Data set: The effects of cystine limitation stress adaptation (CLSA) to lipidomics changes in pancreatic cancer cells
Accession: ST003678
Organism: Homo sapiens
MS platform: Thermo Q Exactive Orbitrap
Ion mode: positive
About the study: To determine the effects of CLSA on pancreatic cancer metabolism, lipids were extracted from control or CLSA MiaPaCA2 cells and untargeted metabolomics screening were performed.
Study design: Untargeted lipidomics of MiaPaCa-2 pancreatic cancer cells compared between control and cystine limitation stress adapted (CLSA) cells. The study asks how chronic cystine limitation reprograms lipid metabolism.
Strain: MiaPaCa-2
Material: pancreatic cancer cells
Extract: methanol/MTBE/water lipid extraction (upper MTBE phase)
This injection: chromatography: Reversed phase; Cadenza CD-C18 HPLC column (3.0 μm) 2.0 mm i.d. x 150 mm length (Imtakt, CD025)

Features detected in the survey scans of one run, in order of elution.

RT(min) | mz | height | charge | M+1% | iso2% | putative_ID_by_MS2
29.26 | 880.832 | 3.5e7 | 1 | 61 | 23 |
29.26 | 964.926 | 2.1e7 | 1 | 67 | 22 |
29.26 | 696.665 | 2.1e7 | 1 | 53 | 13 | CE 20:1, C47H82O2 [M+NH4]+
29.26 | 1012.925 | 1.8e7 | 1 | 73 | - | C65H118O6 [M+NH4]+
29.26 | 1375.297 | 1.2e7 | 1 | 94 | 50 |
29.26 | 722.681 | 9.9e6 | 1 | 66 | 18 | CE 22:2, C49H84O2 [M+NH4]+
29.26 | 780.759 | 8.4e6 | 1 | 57 | - |
29.26 | 922.875 | 8.4e6 | 1 | 66 | - |
29.26 | 950.907 | 7.8e6 | 1 | 85 | 27 |
29.26 | 1097.020 | 7.4e6 | 1 | 62 | 29 |
29.30 | 774.712 | 7.1e7 | 1 | 61 | 15 |
29.30 | 986.911 | 4.9e7 | 1 | 75 | 26 | C63H120NO6+
29.30 | 864.838 | 4.5e7 | 1 | 61 | 20 |
29.30 | 948.932 | 2.4e7 | 1 | 74 | 18 |
29.30 | 1071.004 | 1.9e7 | 1 | 80 | 32 |
29.30 | 748.696 | 1.5e7 | 1 | 65 | 19 | CE 24:3, C51H86O2 [M+NH4]+
29.30 | 934.916 | 1.4e7 | 1 | 65 | - |
29.30 | 858.806 | 1.0e7 | 1 | 75 | - |
29.30 | 906.885 | 9.3e6 | - | - | - |
29.30 | 1056.988 | 8.5e6 | 1 | 86 | - |
29.30 | 1028.956 | 8.2e6 | 1 | 64 | - |
29.30 | 816.759 | 5.6e6 | - | - | - |
29.34 | 960.895 | 7.7e7 | 1 | 63 | 25 |
29.34 | 1044.989 | 3.4e7 | 1 | 76 | 25 |
29.34 | 1030.973 | 1.7e7 | 1 | 74 | - |
29.34 | 1002.941 | 1.2e7 | 1 | 62 | - |
29.34 | 800.728 | 5.7e6 | 1 | 54 | - |
29.38 | 1323.266 | 9.1e6 | 1 | 116 | - |
29.43 | 934.879 | 4.2e7 | 1 | 66 | 26 |
29.43 | 838.822 | 3.2e7 | 1 | 55 | 16 |
29.43 | 922.916 | 2.6e7 | 1 | 66 | - |
29.43 | 1018.973 | 2.2e7 | 1 | 80 | 31 |
29.43 | 908.901 | 1.1e7 | 1 | 70 | 22 |
29.43 | 1000.925 | 1.1e7 | 1 | 71 | - | C64H122NO6+
29.43 | 1004.955 | 1.0e7 | 1 | 77 | 20 |
29.47 | 974.910 | 2.3e7 | 1 | 68 | - |
29.51 | 918.885 | 1.4e7 | 1 | 68 | - |
29.51 | 1002.979 | 8.8e6 | 1 | 72 | - |
29.51 | 944.901 | 7.7e6 | 1 | 74 | - |
29.55 | 1014.942 | 5.4e7 | 1 | 80 | 28 |
29.55 | 1099.036 | 2.8e7 | 1 | 73 | 31 |
29.55 | 1085.020 | 1.2e7 | 1 | 84 | - |
29.55 | 948.894 | 1.1e7 | 1 | 60 | 27 |
29.55 | 1040.956 | 6.2e6 | 1 | 82 | - |
29.60 | 988.926 | 9.4e7 | 1 | 76 | 28 |
29.60 | 1059.004 | 2.3e7 | 1 | 74 | - |
29.60 | 892.869 | 1.4e7 | 1 | 57 | - |
29.60 | 976.963 | 8.4e6 | 1 | 75 | - |
29.60 | 908.863 | 7.4e6 | 1 | 70 | 18 |
29.64 | 1073.020 | 5.3e7 | 1 | 72 | 28 |
29.64 | 750.712 | 1.5e7 | 1 | 63 | 17 | C51H92NO2+
29.64 | 1030.972 | 1.4e7 | 1 | 73 | - |
29.68 | 776.728 | 3.3e7 | 1 | 58 | 18 |
29.68 | 724.696 | 1.4e7 | 1 | 52 | 15 |
29.68 | 802.743 | 1.3e7 | 1 | 67 | 23 |
29.68 | 808.790 | 5.8e6 | 1 | 56 | 24 |
29.71 | 962.910 | 7.4e7 | 1 | 65 | 27 |
29.71 | 1047.004 | 4.5e7 | 1 | 79 | 32 |
29.71 | 1032.988 | 2.2e7 | 1 | 75 | 26 |
29.71 | 1019.976 | 6.5e6 | - | - | - |
29.75 | 1002.940 | 1.5e7 | 1 | 78 | - |
29.75 | 950.948 | 6.7e6 | 1 | 55 | 20 |
29.79 | 946.916 | 2.2e7 | 1 | 58 | 20 |
29.79 | 1031.010 | 1.4e7 | 1 | 72 | - |
29.79 | 1016.996 | 6.4e6 | 1 | 71 | - |
29.79 | 866.853 | 6.3e6 | 1 | 67 | - |
29.83 | 1042.972 | 1.1e7 | 1 | 81 | - |
29.83 | 1127.067 | 6.7e6 | 1 | 91 | 36 |
29.87 | 936.895 | 1.3e7 | 1 | 66 | 22 |
29.87 | 976.924 | 1.2e7 | 1 | 73 | 36 | C62H122NO6+
29.87 | 1020.988 | 8.8e6 | 1 | 78 | 26 |
29.90 | 1016.957 | 4.5e7 | 1 | 76 | 32 |
29.90 | 1101.052 | 2.6e7 | 1 | 80 | 31 |
29.90 | 920.900 | 1.6e7 | 1 | 66 | 23 |
29.90 | 1004.994 | 1.2e7 | 1 | 84 | - |
29.90 | 1087.036 | 1.1e7 | 1 | 76 | 29 |
29.99 | 778.743 | 3.3e7 | 1 | 59 | 19 |
30.02 | 990.942 | 4.3e7 | 1 | 67 | 26 |
30.02 | 1075.036 | 3.4e7 | 1 | 69 | 28 |
30.02 | 1061.019 | 1.4e7 | 1 | 85 | 28 |
30.02 | 1032.987 | 7.8e6 | 1 | 53 | - |
30.02 | 862.837 | 7.0e6 | 1 | 76 | 25 |
30.05 | 752.728 | 3.3e7 | 1 | 59 | 15 |
30.05 | 369.351 | 1.8e7 | 1 | 28 | 4 | C27H45+
30.05 | 836.822 | 1.2e7 | 1 | 59 | 21 |
30.05 | 158.190 | 8.1e6 | - | - | - | C10H24N+
30.05 | 822.806 | 5.9e6 | 1 | 67 | 19 |
30.09 | 974.948 | 8.0e6 | 1 | 65 | 25 |
30.09 | 1059.042 | 6.4e6 | 1 | 63 | - |
30.13 | 1035.002 | 5.7e6 | 1 | 82 | 30 |
30.17 | 964.926 | 1.8e7 | 1 | 72 | 24 | C61H122NO6+
30.17 | 1049.020 | 1.4e7 | 1 | 75 | 26 |
30.20 | 948.932 | 1.1e7 | 1 | 76 | 24 |
30.20 | 1033.026 | 9.0e6 | 1 | 70 | - |
30.20 | 1044.988 | 7.2e6 | 1 | 75 | - |
30.24 | 766.743 | 1.4e7 | 1 | 60 | 20 |
30.33 | 1018.973 | 1.3e7 | 1 | 71 | 30 | TG 62:1, C65H124O6 [M+NH4]+
30.33 | 1103.068 | 7.8e6 | 1 | 85 | 37 |
30.37 | 153.139 | 7.2e6 | 1 | 15 | - | C9H17N2+
30.40 | 806.775 | 9.6e6 | 1 | 62 | - |
30.44 | 780.759 | 5.6e7 | 1 | 61 | 18 |
30.44 | 369.352 | 2.5e7 | 1 | 30 | 4 |
30.44 | 864.853 | 2.1e7 | 1 | 66 | 20 |
30.44 | 850.838 | 1.2e7 | 1 | 56 | 17 |
30.44 | 822.807 | 6.2e6 | 1 | 64 | 25 |
30.62 | 794.775 | 1.5e7 | 1 | 61 | 20 | C54H100NO2+
30.81 | 808.791 | 2.7e7 | 1 | 62 | 21 |
30.81 | 892.884 | 8.5e6 | 1 | 62 | 22 |
31.01 | 170.154 | 6.3e6 | - | - | - |
31.05 | 782.775 | 8.0e6 | 1 | 60 | 20 |
31.05 | 153.139 | 7.5e6 | - | - | - | C9H17N2+
